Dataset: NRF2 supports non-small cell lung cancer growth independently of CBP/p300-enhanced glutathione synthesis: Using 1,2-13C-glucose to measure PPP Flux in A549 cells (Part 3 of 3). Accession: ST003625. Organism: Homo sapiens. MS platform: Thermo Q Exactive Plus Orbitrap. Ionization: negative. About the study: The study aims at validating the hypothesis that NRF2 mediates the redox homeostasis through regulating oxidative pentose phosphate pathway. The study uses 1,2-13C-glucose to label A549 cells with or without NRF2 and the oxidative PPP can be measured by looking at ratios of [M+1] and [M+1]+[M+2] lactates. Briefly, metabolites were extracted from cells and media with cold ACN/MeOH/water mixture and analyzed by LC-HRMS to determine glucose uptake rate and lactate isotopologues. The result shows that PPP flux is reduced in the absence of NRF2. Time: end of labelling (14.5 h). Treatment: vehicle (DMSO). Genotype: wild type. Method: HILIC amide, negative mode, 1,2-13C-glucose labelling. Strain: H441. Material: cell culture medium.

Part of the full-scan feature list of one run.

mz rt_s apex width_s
350.860 117 9.4e4 6
285.271 117 8.3e4 11
62.003 117 1.1e5 2
116.971 118 1.1e5 6
253.074 118 1.1e5 14
142.974 118 1.7e5 8
292.891 118 8.0e4 18
124.000 118 2.2e5 22
146.907 118 1.6e5 2
248.846 118 5.1e5 6
95.024 118 1.3e5 25
287.984 118 8.9e4 4
112.984 119 6.7e5 16
379.252 119 9.5e4 8
169.876 119 2.2e5 2
248.944 119 7.8e4 3
117.054 119 2.4e5 5
351.221 119 1.4e5 18
145.049 120 9.5e4 8
248.998 120 8.8e4 4
249.100 120 4.9e5 4
166.017 120 1.2e5 5
66.008 121 7.8e4 4
200.128 121 2.4e5 7
258.046 121 3.1e5 12
132.922 122 2.2e5 3
118.932 122 8.2e4 4
146.907 122 1.4e5 2
310.902 122 9.3e4 2
248.846 122 4.6e5 4
114.935 123 3.9e5 5
105.045 123 8.2e4 8
167.877 123 3.9e5 37
237.952 123 1.2e5 3
257.819 123 1.0e5 2
208.072 123 7.9e4 3
236.952 123 9.0e5 2
169.876 123 3.0e5 5
213.879 123 1.9e5 2
171.873 123 1.2e5 11
248.952 123 1.1e5 1
94.924 124 9.7e5 1
196.903 124 3.3e5 2
116.933 124 2.2e5 6
96.968 124 1.8e5 6
117.054 124 1.5e5 2
255.822 124 1.1e5 2
171.888 124 1.1e5 11
92.024 124 1.1e5 4
196.909 124 1.1e5 3
144.040 124 9.2e4 4
244.155 124 9.2e4 8
130.991 124 1.1e6 13
215.023 124 1.0e6 4
213.016 124 8.1e5 8
310.036 124 6.2e5 2
119.946 124 5.7e5 4
134.046 124 5.0e5 5
192.911 124 4.4e5 2
176.038 124 3.4e5 3
431.228 124 3.3e5 2
217.020 124 3.1e5 5
162.841 124 1.9e5 2
61.019 124 1.7e5 5
121.943 124 1.6e5 4
187.046 124 1.6e5 2
228.027 124 1.6e5 2
125.899 124 1.5e5 2
216.853 124 1.3e5 3
399.107 124 1.3e5 3
302.091 124 1.2e5 1
129.990 124 1.1e5 11
230.034 124 1.1e5 3
362.979 124 9.8e4 6
315.181 124 8.8e4 3
185.045 124 8.7e4 2
157.862 124 8.4e4 9
170.832 124 2.7e5 6
159.904 124 2.5e5 4
186.924 124 1.4e5 2
328.062 124 1.0e5 5
401.077 124 1.0e5 2
248.943 124 9.6e4 6
277.096 124 9.3e4 4
242.103 124 8.7e4 2
268.800 124 8.2e4 4
186.076 124 8.2e4 3
135.970 124 1.1e6 25
249.100 124 4.7e5 4
275.036 124 4.7e5 10
300.067 124 2.7e5 3
278.975 124 1.5e5 10
60.031 124 1.3e5 4
173.967 124 1.2e5 3
295.085 124 1.0e5 3
262.784 124 9.2e4 4
161.935 124 9.1e4 3
306.011 124 8.6e4 5
111.030 124 8.6e4 4
329.064 124 8.6e4 3
87.019 124 7.9e4 3
128.045 124 7.9e4 9
130.991 125 1.1e6 1
160.934 125 9.6e5 3
174.963 125 4.4e5 3
138.889 125 4.3e5 9
238.912 125 4.2e5 3
124.990 125 3.8e5 6
162.841 125 2.5e5 3
241.030 125 2.1e5 12
168.835 125 1.8e5 5
304.013 125 1.7e5 4
280.938 125 1.7e5 3
284.775 125 1.0e5 3
253.941 125 1.0e5 9
161.841 125 9.7e4 3
375.098 125 8.5e4 2
303.067 125 8.3e4 3
247.041 125 7.9e4 3
105.969 125 2.2e5 2
125.899 125 1.4e5 2
195.810 125 1.1e5 3
136.942 125 1.1e5 3
264.781 125 9.1e4 4
103.972 125 5.4e5 3
99.924 125 2.1e5 20
173.828 125 2.1e5 12
78.950 125 1.9e5 8
150.885 125 1.8e5 4
237.916 125 1.2e5 3
202.828 125 1.1e5 4
239.912 125 8.1e4 2
96.921 126 5.3e5 8
220.970 126 4.6e5 9
150.888 126 3.0e5 10
76.953 126 2.7e5 8
168.913 126 2.2e5 7
243.027 126 1.8e5 11
342.078 126 1.6e5 5
152.883 126 1.6e5 5
204.825 126 1.4e5 4
314.995 126 1.3e5 4
197.807 126 1.0e5 8
357.078 126 8.5e4 9
315.067 126 8.1e4 4
158.039 126 8.0e4 3
314.083 126 8.0e4 10
178.842 126 9.2e5 9
248.846 126 4.8e5 7
116.971 126 3.7e5 3
367.872 126 1.8e5 7
248.994 126 1.5e5 24
172.829 126 1.4e5 5
562.874 126 1.2e5 6
323.961 126 1.2e5 3
173.885 126 9.7e4 5
366.886 126 9.7e4 5
194.955 126 8.2e4 6
272.883 126 6.2e5 3
100.932 126 4.8e5 5
560.875 126 2.9e5 11
273.883 126 1.4e5 2
234.921 126 1.1e5 5
137.034 127 1.0e6 6
130.888 127 7.5e5 3
288.909 127 7.1e5 6
232.924 127 6.2e5 6
249.103 127 3.3e5 2
212.927 127 3.1e5 5
125.899 127 2.3e5 2
289.908 127 1.1e5 5
115.919 127 9.1e4 5
174.953 127 7.8e4 2
209.934 127 1.1e6 5
287.911 127 2.3e5 5
336.898 127 1.9e5 5
364.889 127 1.8e5 3
95.980 127 1.2e5 3
274.880 127 8.9e4 1
346.871 127 9.9e5 7
180.839 127 7.6e5 9
348.869 127 7.4e5 7
172.957 127 5.4e5 5
178.839 127 5.4e5 8
236.929 127 1.7e5 5
170.910 127 1.5e5 7
386.944 127 9.3e4 3
116.971 127 3.2e5 2
154.946 127 1.6e5 5
348.898 127 1.6e5 10
270.898 127 1.0e5 5
132.953 128 4.0e5 10
313.908 128 2.1e5 4
290.905 128 8.9e4 5
252.978 128 2.2e5 5
105.988 128 9.0e4 14
134.897 128 6.2e5 1
197.957 128 1.5e5 9
129.892 128 1.3e5 8
275.981 128 9.8e4 7
276.931 128 2.6e5 4
252.941 129 5.1e5 9
471.943 129 4.1e5 8
136.862 129 2.6e5 8
72.942 129 1.7e5 6
156.944 129 1.5e5 5
300.968 129 1.4e5 6
190.970 129 9.7e4 8
87.971 129 8.4e4 3
130.956 129 1.0e6 10
132.867 129 9.7e5 8
153.867 129 6.4e5 9
257.939 129 4.7e5 7
329.922 129 3.5e5 3
136.897 129 2.5e5 2
259.936 129 1.7e5 7
137.939 129 1.7e5 8
257.924 129 1.4e5 4
350.867 129 1.3e5 7
310.902 129 8.2e4 5
330.919 129 1.2e6 4
312.908 129 7.7e5 5
250.981 129 4.9e5 6
258.921 129 4.8e5 4
110.898 129 4.3e5 7
175.000 129 3.8e5 11
250.945 129 3.1e5 3
251.945 129 1.8e5 2
70.945 129 1.7e5 7
134.864 130 5.7e5 8
155.865 130 3.9e5 9
233.924 130 1.2e5 5
259.920 130 9.5e4 3
159.938 130 3.5e5 9
314.905 130 2.9e5 5
268.901 130 2.0e5 5
234.931 130 1.2e5 8
160.841 130 1.1e5 6
108.901 130 6.4e5 8
148.863 130 6.0e5 7
311.912 130 1.9e5 5
182.836 130 1.4e5 8
125.899 130 1.8e5 2
154.868 130 9.1e4 9
128.891 131 7.5e5 8
235.953 131 2.6e5 6
273.883 131 1.6e5 1
130.888 131 7.7e5 5
192.958 131 3.0e5 9
321.023 131 2.3e5 9
60.031 131 1.6e5 7
349.251 131 1.4e5 16
323.020 131 1.1e5 4
103.972 131 6.0e5 2
174.963 131 4.2e5 2
267.233 131 8.0e4 4
160.934 131 9.0e5 2
134.899 131 3.6e5 6
134.944 131 3.4e5 4
134.889 131 2.5e5 4
176.960 131 1.4e5 2
161.935 131 1.3e5 2
166.834 131 1.3e5 2
442.142 131 1.3e5 2
166.983 131 1.1e5 5
206.822 131 1.1e5 2
265.148 131 1.0e5 3
279.960 131 9.8e4 1
130.991 132 1.2e6 1
171.831 132 7.0e5 13
198.953 132 4.4e5 9
238.913 132 4.3e5 3
371.104 132 3.9e5 2
398.104 132 3.8e5 3
134.888 132 3.2e5 4
159.904 132 3.1e5 3
271.041 132 3.0e5 3
222.967 132 2.5e5 10
134.842 132 2.3e5 2
254.938 132 2.2e5 9
105.969 132 2.1e5 2
164.839 132 2.1e5 2
122.974 132 1.6e5 3
125.899 132 1.6e5 3
469.141 132 1.4e5 2
195.077 132 1.3e5 5
161.841 132 1.1e5 2
273.038 132 1.1e5 5
159.844 132 1.1e5 4
138.895 132 1.1e5 10
158.039 132 1.0e5 2
295.085 132 9.7e4 5
286.772 132 9.6e4 1
242.103 132 9.3e4 2
173.967 132 9.2e4 3
309.101 132 8.5e4 2
152.885 132 8.3e4 11
135.030 132 8.3e4 3
113.034 132 8.0e4 3
313.052 132 8.0e4 5
166.050 132 7.7e4 2
173.003 132 9.6e5 12
73.028 132 6.6e5 97
276.978 132 3.7e5 6
178.050 132 3.6e5 3
112.014 132 2.6e5 11
181.061 132 2.5e5 2
243.046 132 2.0e5 11
217.011 132 1.7e5 20
187.046 132 1.7e5 2
85.998 132 1.6e5 29
119.975 132 1.3e5 5
187.060 132 1.2e5 7
329.152 132 1.2e5 3
186.924 132 1.1e5 2
237.916 132 1.0e5 2
245.043 132 9.7e4 11
187.097 132 9.5e4 9
329.064 132 9.5e4 4
315.181 132 9.3e4 1
346.118 132 9.2e4 1
309.171 132 8.6e4 4
208.072 132 7.8e4 8
310.036 132 7.5e5 2
305.010 132 7.0e5 4
119.946 132 5.9e5 10
190.036 132 4.8e5 3
176.038 132 3.4e5 3
301.051 132 2.9e5 11
121.943 132 2.1e5 8
327.067 132 2.0e5 2
316.890 132 1.9e5 4
126.904 132 1.7e5 34
277.033 132 1.7e5 10
273.056 132 1.6e5 5
357.240 132 1.4e5 4
259.050 132 1.3e5 2
258.046 132 1.3e5 2
137.985 132 1.3e5 2
245.034 132 1.2e5 1
277.096 132 1.2e5 2
241.050 132 1.2e5 2
302.064 132 1.2e5 2
129.990 132 1.2e5 3
340.927 132 1.0e5 2
192.033 132 9.4e4 3
186.076 132 9.0e4 3
134.900 132 2.2e5 3
109.039 132 1.5e5 32
262.784 132 8.8e4 3
284.775 132 8.3e4 3
120.055 132 8.2e4 5
159.029 132 8.2e4 6
87.019 132 8.1e4 5
214.027 132 8.1e4 3
293.176 133 1.8e5 5
255.822 133 1.3e5 3
144.040 133 1.1e5 3
127.896 133 1.1e5 4
191.049 133 8.8e4 3
134.896 133 5.3e5 2
216.853 133 1.5e5 3
257.819 133 1.3e5 2
248.998 133 1.1e5 9
277.007 133 8.5e4 3
236.952 133 9.5e5 3
132.867 133 3.3e5 15
213.879 133 2.3e5 2
225.926 133 7.7e4 2
249.100 134 4.9e5 7
161.913 134 3.2e5 7
237.952 134 1.4e5 3
251.059 134 1.0e5 6
268.094 134 9.6e4 11
129.018 134 1.3e5 6
99.027 135 7.9e4 12
145.086 135 7.8e4 8
130.991 135 1.1e6 4
91.029 135 7.1e5 17
337.906 135 4.2e5 58
266.078 135 9.0e4 15
257.239 135 8.8e4 14
248.846 135 4.5e5 4
116.886 136 7.9e4 7
116.971 136 1.2e5 3
98.023 136 8.2e5 3
141.091 136 7.7e4 2
248.952 136 1.3e5 15
194.855 136 8.2e4 4
243.160 137 1.5e5 5
339.904 137 2.2e5 17
390.847 137 1.0e5 7
140.985 137 3.6e5 9
125.899 137 1.3e5 4
346.260 137 9.4e4 6
351.221 137 9.1e4 11
249.099 138 4.4e5 6
381.881 138 2.9e5 24
101.034 138 1.3e5 19
248.948 138 9.6e4 10
